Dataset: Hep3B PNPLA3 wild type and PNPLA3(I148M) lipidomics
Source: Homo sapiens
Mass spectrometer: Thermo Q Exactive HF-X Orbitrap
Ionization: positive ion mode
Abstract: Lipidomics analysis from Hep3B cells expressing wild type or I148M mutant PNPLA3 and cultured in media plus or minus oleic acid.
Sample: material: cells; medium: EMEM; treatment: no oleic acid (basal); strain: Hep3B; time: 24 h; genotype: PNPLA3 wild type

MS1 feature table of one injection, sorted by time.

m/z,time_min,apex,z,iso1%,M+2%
667.613,12.29,1.7e6,1,59,-
729.660,12.29,1.1e6,-,-,-
772.520,12.29,9.7e5,-,-,-
854.637,12.29,7.9e5,-,-,-
688.521,12.29,7.5e5,-,-,-
849.559,12.29,7.1e5,-,-,-
438.379,12.29,5.8e5,-,-,-
556.442,12.30,1.0e6,-,-,-
724.605,12.30,9.2e5,-,-,-
707.605,12.30,8.2e5,-,-,-
784.651,12.32,1.9e6,-,-,-
742.574,12.32,1.2e6,1,52,-
791.050,12.32,1.1e6,-,-,-
810.689,12.32,1.1e6,-,-,-
803.893,12.32,7.8e5,-,-,-
684.612,12.32,6.9e5,-,-,-
718.574,12.33,4.9e6,1,48,-
686.627,12.33,4.0e6,-,-,-
822.542,12.33,1.7e6,1,59,-
848.557,12.33,1.3e6,-,-,-
628.499,12.33,1.1e6,-,-,-
828.622,12.33,9.6e5,1,69,-
817.391,12.33,6.6e5,-,-,-
821.585,12.35,1.9e6,-,-,-
784.501,12.35,1.5e6,1,48,-
577.519,12.35,1.2e6,-,-,-
882.599,12.36,1.6e6,1,77,-
828.575,12.36,1.2e6,-,-,-
644.494,12.36,9.7e5,-,-,-
874.560,12.36,7.8e5,-,-,-
628.538,12.36,7.5e5,-,-,-
856.582,12.38,6.5e6,1,55,-
744.589,12.38,1.6e6,1,46,-
824.541,12.38,8.3e5,-,-,-
564.535,12.39,2.2e6,-,-,-
757.621,12.39,1.9e6,-,-,-
829.579,12.39,1.1e6,-,-,-
655.566,12.41,6.4e6,1,44,-
915.596,12.41,2.5e6,-,-,-
546.524,12.41,2.4e6,-,-,-
728.783,12.42,4.2e6,-,-,-
1568.162,12.42,4.1e6,1,99,-
1544.158,12.42,3.9e6,1,90,-
1620.191,12.42,1.3e6,-,-,-
1594.180,12.44,4.8e6,1,103,101
1518.144,12.44,3.6e6,1,84,-
1506.142,12.44,2.4e6,1,74,-
1533.161,12.44,2.1e6,-,-,-
734.946,12.44,1.9e6,-,-,-
1517.131,12.44,1.8e6,-,-,-
601.519,12.44,1.6e6,-,-,-
772.523,12.44,1.4e6,-,-,-
632.524,12.44,7.6e5,-,-,-
214.438,12.45,3.7e6,-,-,-
741.438,12.45,1.8e6,-,-,-
734.211,12.45,1.7e6,1,66,-
1502.114,12.47,3.6e6,1,85,38
798.540,12.47,2.0e6,-,-,-
1138.355,12.47,1.7e6,2,113,-
760.738,12.48,3.0e6,1,47,-
1542.143,12.48,2.2e6,-,-,-
889.579,12.49,5.6e6,1,69,-
760.456,12.49,4.9e6,1,53,-
1649.157,12.49,3.5e6,1,119,65
740.428,12.49,3.0e6,-,-,-
863.634,12.51,6.7e6,1,28,-
767.772,12.51,5.4e6,-,-,-
755.478,12.51,5.3e6,-,-,-
761.693,12.51,4.1e6,-,-,-
760.207,12.52,4.4e6,1,52,-
1526.114,12.54,4.2e6,1,105,-
302.791,12.54,1.8e6,-,-,-
1532.653,12.54,1.8e6,-,-,-
760.951,12.55,2.5e6,-,-,-
771.574,12.55,2.0e6,-,-,-
825.618,12.57,1.5e6,-,-,-
1578.147,12.58,6.0e6,1,90,57
1584.101,12.58,3.1e6,1,146,-
1531.147,12.58,1.6e6,2,131,-
1555.142,12.59,6.6e6,1,42,-
760.202,12.59,3.8e6,2,138,-
772.076,12.59,2.4e6,-,-,-
779.559,12.61,2.2e6,-,-,-
761.964,12.61,1.7e6,-,-,-
214.435,12.62,4.6e6,-,-,-
760.411,12.62,2.7e6,3,93,-
1544.658,12.62,1.7e6,1,130,-
728.604,12.62,1.1e6,-,-,-
1543.147,12.64,2.9e6,-,-,-
1151.864,12.64,2.2e6,-,-,-
783.637,12.64,1.7e6,-,-,-
910.645,12.65,2.9e6,-,-,-
1164.875,12.65,1.7e6,-,-,-
760.434,12.67,3.3e6,-,-,-
787.689,12.67,3.2e6,-,-,-
760.988,12.67,2.5e6,-,-,-
786.711,12.67,2.0e6,-,-,-
1542.146,12.67,1.9e6,-,-,-
770.561,12.67,1.5e6,-,-,-
786.198,12.68,1.5e6,-,-,-
891.595,12.68,1.2e6,-,-,-
786.515,12.70,6.6e6,1,52,-
302.788,12.70,1.1e6,-,-,-
865.579,12.71,2.9e6,-,-,-
1500.095,12.71,1.5e6,-,-,-
605.550,12.73,7.4e6,1,48,-
814.560,12.73,7.2e6,-,-,-
820.585,12.73,7.1e6,1,53,28
882.606,12.73,6.6e6,1,41,25
740.519,12.73,4.1e6,-,-,-
890.592,12.73,1.5e6,-,-,-
787.018,12.73,1.4e6,-,-,-
824.556,12.73,1.2e6,-,-,-
1436.069,12.74,5.4e6,1,96,42
750.544,12.74,1.7e6,1,63,-
302.791,12.74,1.5e6,-,-,-
786.758,12.75,1.1e6,-,-,-
815.563,12.77,3.5e6,-,-,-
780.191,12.77,2.6e6,-,-,-
793.089,12.77,2.6e6,-,-,-
1491.113,12.77,1.8e6,-,-,-
780.553,12.77,1.8e6,-,-,-
741.523,12.77,1.6e6,-,-,-
781.182,12.77,1.2e6,-,-,-
760.690,12.79,3.5e6,-,-,-
643.566,12.80,2.1e6,-,-,-
1001.906,12.80,1.8e6,-,-,-
1502.109,12.80,1.3e6,-,-,-
799.545,12.80,1.3e6,-,-,-
920.622,12.81,2.8e6,1,39,-
1527.117,12.81,1.3e6,-,-,-
786.192,12.81,1.2e6,-,-,-
1542.140,12.83,1.1e6,-,-,-
750.526,12.84,1.2e6,-,-,-
800.609,12.84,8.3e5,-,-,-
963.905,12.86,6.1e6,1,71,-
1570.178,12.86,5.7e6,1,96,-
766.536,12.86,5.4e6,1,42,-
1596.194,12.86,4.3e6,1,106,56
866.589,12.86,4.3e6,1,61,-
1553.136,12.86,1.4e6,-,-,-
864.575,12.87,3.5e6,1,37,-
794.105,12.87,1.3e6,-,-,-
760.984,12.87,1.1e6,-,-,-
202.647,12.87,1.0e6,-,-,-
202.651,12.87,9.4e5,-,-,-
832.582,12.89,6.4e6,1,47,-
803.896,12.89,2.4e6,-,-,-
817.388,12.89,2.0e6,-,-,-
864.638,12.89,1.3e6,-,-,-
1620.194,12.89,1.3e6,1,113,106
1541.123,12.89,1.1e6,-,-,-
804.887,12.89,1.1e6,-,-,-
787.018,12.89,9.0e5,-,-,-
1486.085,12.90,5.6e6,1,93,-
1000.900,12.90,3.2e6,-,-,-
816.575,12.90,2.4e6,1,52,-
810.672,12.90,1.9e6,-,-,-
795.613,12.90,1.1e6,-,-,-
985.881,12.92,7.3e6,1,37,-
631.565,12.92,3.0e6,-,-,-
1605.165,12.92,2.1e6,1,58,-
1005.856,12.92,1.8e6,-,-,-
1503.120,12.92,1.8e6,-,-,-
600.467,12.93,9.0e5,-,-,-
788.564,12.95,1.2e6,-,-,-
762.367,12.96,5.5e6,-,-,-
774.817,12.96,5.2e6,-,-,-
763.356,12.96,2.6e6,-,-,-
775.834,12.96,2.4e6,-,-,-
579.535,12.96,1.5e6,-,-,-
1006.862,12.96,1.4e6,-,-,-
1943.888,12.96,7.8e5,-,-,-
1920.376,12.97,2.8e6,2,127,-
1931.378,12.97,2.2e6,1,74,-
891.596,12.97,1.3e6,-,-,-
628.507,12.97,1.2e6,-,-,-
852.506,12.97,1.2e6,-,-,-
607.557,12.97,1.1e6,-,-,-
1941.897,12.97,9.5e5,2,164,-
534.524,12.97,9.2e5,-,-,-
302.788,12.97,8.9e5,-,-,-
908.621,12.99,3.1e6,1,64,-
1931.877,12.99,2.4e6,1,53,-
1547.599,12.99,1.8e6,-,-,-
1502.116,12.99,1.7e6,-,-,-
1604.163,12.99,1.6e6,-,-,-
632.569,12.99,1.5e6,-,-,-
965.913,12.99,1.5e6,-,-,-
768.172,12.99,1.2e6,-,-,-
820.585,13.00,3.0e6,-,-,-
806.505,13.00,1.8e6,-,-,-
1516.127,13.00,1.2e6,1,123,-
934.637,13.00,1.2e6,-,-,-
732.589,13.02,1.0e6,-,-,-
657.582,13.02,8.7e5,-,-,-
1562.116,13.03,6.7e6,1,91,53
1550.121,13.03,1.2e6,-,-,-
774.561,13.03,8.7e5,-,-,-
777.566,13.03,6.8e5,-,-,-
653.550,13.05,3.9e6,1,44,-
540.535,13.05,1.1e6,-,-,-
1588.132,13.05,1.1e6,-,-,-
888.647,13.06,1.5e6,-,-,-
1542.144,13.06,8.7e5,-,-,-
1584.117,13.08,1.3e6,1,118,66
1283.820,13.08,1.1e6,-,-,-
658.540,13.09,7.3e6,1,58,19
684.556,13.09,4.7e6,1,46,20
828.574,13.09,2.7e6,-,-,-
733.621,13.09,2.6e6,1,44,-
812.542,13.09,2.5e6,1,50,-
761.508,13.09,1.5e6,-,-,-
663.495,13.09,9.3e5,-,-,-
848.557,13.09,7.7e5,-,-,-
816.623,13.09,7.4e5,-,-,-
721.554,13.09,6.6e5,-,-,-
754.616,13.10,1.6e6,-,-,-
1576.138,13.10,1.0e6,1,119,-
641.514,13.10,9.2e5,-,-,-
832.583,13.12,5.5e6,1,66,-
707.541,13.12,1.6e6,-,-,-
551.632,13.12,1.1e6,-,-,-
1568.152,13.12,8.7e5,-,-,-
782.607,13.12,7.7e5,-,-,-
1534.185,13.12,6.7e5,-,-,-
786.490,13.13,1.3e6,-,-,-
1599.214,13.13,8.0e5,-,-,-
818.576,13.13,7.9e5,-,-,-
550.629,13.15,1.8e6,-,-,-
740.519,13.15,8.3e5,-,-,-
851.635,13.15,7.9e5,-,-,-
1478.113,13.15,7.8e5,-,-,-
800.545,13.15,6.8e5,-,-,-
778.560,13.15,5.3e5,-,-,-
786.532,13.16,3.1e6,1,43,-
787.518,13.16,1.7e6,-,-,-
825.559,13.16,1.5e6,-,-,-
786.686,13.18,4.0e6,1,53,-
1573.201,13.18,2.7e6,-,-,-
805.577,13.18,1.0e6,-,-,-
1552.129,13.18,9.9e5,-,-,-
798.093,13.18,6.6e5,-,-,-
1527.117,13.18,6.6e5,-,-,-
1504.131,13.19,3.4e6,1,98,42
882.606,13.19,1.4e6,-,-,-
566.550,13.19,1.1e6,-,-,-
551.503,13.19,9.6e5,-,-,-
1534.097,13.19,8.9e5,-,-,-
1352.876,13.19,7.0e5,-,-,-
1357.832,13.19,6.8e5,-,-,-
1531.150,13.21,4.8e6,1,51,16
786.667,13.21,4.4e6,1,42,-
1488.100,13.21,3.7e6,1,82,64
786.710,13.21,1.8e6,1,41,-
1535.101,13.21,1.4e6,-,-,-
1515.116,13.21,1.0e6,-,-,-
282.279,13.21,1.0e6,-,-,-
752.559,13.21,8.6e5,-,-,-
828.506,13.21,5.6e5,-,-,-
790.611,13.22,1.8e6,-,-,-
313.273,13.22,1.6e6,-,-,-
214.431,13.22,1.4e6,-,-,-
753.550,13.22,1.3e6,-,-,-
1335.851,13.22,1.3e6,1,83,-
788.521,13.22,7.8e5,-,-,-
792.605,13.22,5.3e5,-,-,-
766.536,13.23,5.7e6,1,56,-
809.651,13.23,4.6e6,1,38,-
794.606,13.23,1.8e6,-,-,-
804.575,13.23,1.5e6,-,-,-
1518.146,13.23,1.0e6,1,77,-
1553.133,13.23,8.3e5,-,-,-
719.650,13.23,7.2e5,-,-,-
1558.171,13.23,6.1e5,-,-,-
738.647,13.23,6.0e5,-,-,-
1148.767,13.25,2.5e6,1,55,24
1574.201,13.25,1.2e6,1,52,-
468.389,13.25,7.0e5,-,-,-
591.534,13.25,6.9e5,-,-,-
848.557,13.25,6.6e5,-,-,-
816.575,13.26,4.2e6,1,56,-
703.575,13.26,1.1e6,1,49,-
841.579,13.26,1.1e6,-,-,-
876.569,13.26,9.7e5,-,-,-
786.735,13.26,9.3e5,-,-,-
934.638,13.26,7.7e5,-,-,-
768.586,13.26,6.3e5,-,-,-
1568.159,13.26,5.3e5,1,142,-
824.556,13.28,2.8e6,-,-,-
779.565,13.28,1.3e6,-,-,-
804.621,13.28,9.9e5,-,-,-
759.222,13.29,7.0e6,1,73,35
830.638,13.29,1.8e6,1,70,22
786.441,13.29,8.0e5,-,-,-
802.575,13.29,7.3e5,-,-,-
785.085,13.29,6.2e5,-,-,-
891.595,13.31,5.0e6,1,55,23
730.538,13.31,7.9e5,-,-,-
913.578,13.32,1.6e6,1,64,-
874.632,13.32,7.5e5,-,-,-
1279.825,13.34,2.2e6,1,74,26
1027.913,13.34,8.5e5,-,-,-
805.624,13.34,6.2e5,-,-,-
944.558,13.34,5.5e5,-,-,-
798.598,13.35,6.4e6,1,53,-
687.632,13.35,1.3e6,-,-,-
829.679,13.35,1.1e6,-,-,-
794.107,13.35,8.8e5,-,-,-
781.179,13.35,8.4e5,-,-,-
786.181,13.35,5.3e5,-,-,-
826.559,13.37,8.8e5,-,-,-
826.624,13.37,5.7e5,-,-,-
818.606,13.38,4.7e6,1,55,20
798.541,13.38,2.2e6,1,47,27
771.634,13.38,1.7e6,1,61,-
849.619,13.38,1.3e6,-,-,-
747.628,13.38,1.0e6,-,-,-
761.508,13.38,6.2e5,-,-,-
1323.043,13.40,9.8e5,1,104,-
1106.755,13.40,9.7e5,1,91,-
1028.917,13.40,5.6e5,-,-,-
1103.940,13.41,5.2e6,1,78,25
579.438,13.41,2.8e6,1,39,-
1349.058,13.41,1.8e6,1,103,48
1309.836,13.41,1.2e6,1,70,36
686.573,13.41,8.9e5,-,-,-
830.680,13.41,6.5e5,-,-,-
806.569,13.42,4.9e6,1,50,-
558.509,13.42,3.6e6,1,39,12
523.472,13.42,2.4e6,1,27,-
1326.862,13.42,8.1e5,1,51,-
704.520,13.42,5.6e5,-,-,-
1129.955,13.44,4.2e6,1,65,21
285.242,13.44,2.8e6,1,20,-
986.713,13.44,1.8e6,1,59,-
600.468,13.44,1.3e6,-,-,-
657.591,13.44,1.0e6,-,-,-
1337.060,13.44,8.7e5,1,70,-
838.558,13.44,7.3e5,-,-,-
691.527,13.44,5.9e5,-,-,-
745.621,13.45,5.5e6,1,48,-
1560.197,13.45,5.7e5,-,-,-
825.619,13.48,2.2e6,-,-,-
1080.740,13.48,2.1e6,1,83,24
1375.073,13.48,1.2e6,1,72,43
1001.905,13.48,6.6e5,-,-,-
708.545,13.48,6.5e5,-,-,-
706.538,13.50,4.3e6,-,-,-
614.484,13.50,1.9e6,-,-,-
846.600,13.50,1.0e6,1,83,-
848.616,13.51,2.0e6,-,-,-
361.273,13.51,1.4e6,-,-,-
876.646,13.51,6.2e5,-,-,-
313.273,13.53,5.2e6,1,23,-
1155.971,13.53,4.4e6,1,78,38
655.469,13.53,3.9e6,1,49,15
605.454,13.53,3.6e6,1,43,17
549.488,13.53,3.3e6,1,47,-
1205.987,13.53,1.9e6,1,68,-
617.514,13.53,1.9e6,-,-,-
751.594,13.53,1.3e6,1,38,-
778.612,13.53,7.7e5,-,-,-
1068.687,13.53,6.8e5,1,75,-
688.550,13.53,5.2e5,-,-,-
311.258,13.54,4.7e6,1,25,-
1181.986,13.54,3.8e6,1,93,39
681.485,13.54,3.6e6,1,46,24
1232.003,13.54,1.7e6,1,101,52
781.555,13.54,9.0e5,-,-,-
1519.150,13.54,7.4e5,-,-,-
419.315,13.54,5.8e5,-,-,-
781.958,13.54,5.5e5,-,-,-
287.237,13.54,5.4e5,-,-,-
862.631,13.56,6.3e6,1,64,-
643.529,13.56,1.9e6,1,51,-
934.638,13.56,1.8e6,1,53,-
657.583,13.56,1.6e6,1,45,-
617.550,13.56,1.1e6,1,47,-
438.379,13.56,9.4e5,-,-,-
1258.018,13.56,9.0e5,1,103,-
1535.182,13.56,7.7e5,-,-,-
593.513,13.56,7.6e5,-,-,-
760.504,13.56,7.5e5,-,-,-
1554.145,13.56,6.2e5,-,-,-
797.653,13.57,5.3e6,1,57,15
339.289,13.57,4.2e6,1,26,-
524.540,13.57,4.0e6,1,36,11
575.503,13.57,2.7e6,1,53,-
663.453,13.57,2.5e6,-,-,-
774.684,13.57,1.4e6,1,50,-
1365.081,13.57,5.7e5,-,-,-
631.470,13.59,4.2e6,1,45,14
1208.001,13.59,2.0e6,1,68,38
780.552,13.59,1.6e6,-,-,-
1544.163,13.59,1.5e6,1,97,-
653.550,13.59,1.4e6,1,58,-
214.432,13.59,1.3e6,-,-,-
1389.090,13.59,1.2e6,1,107,-
702.542,13.60,4.5e6,1,43,-
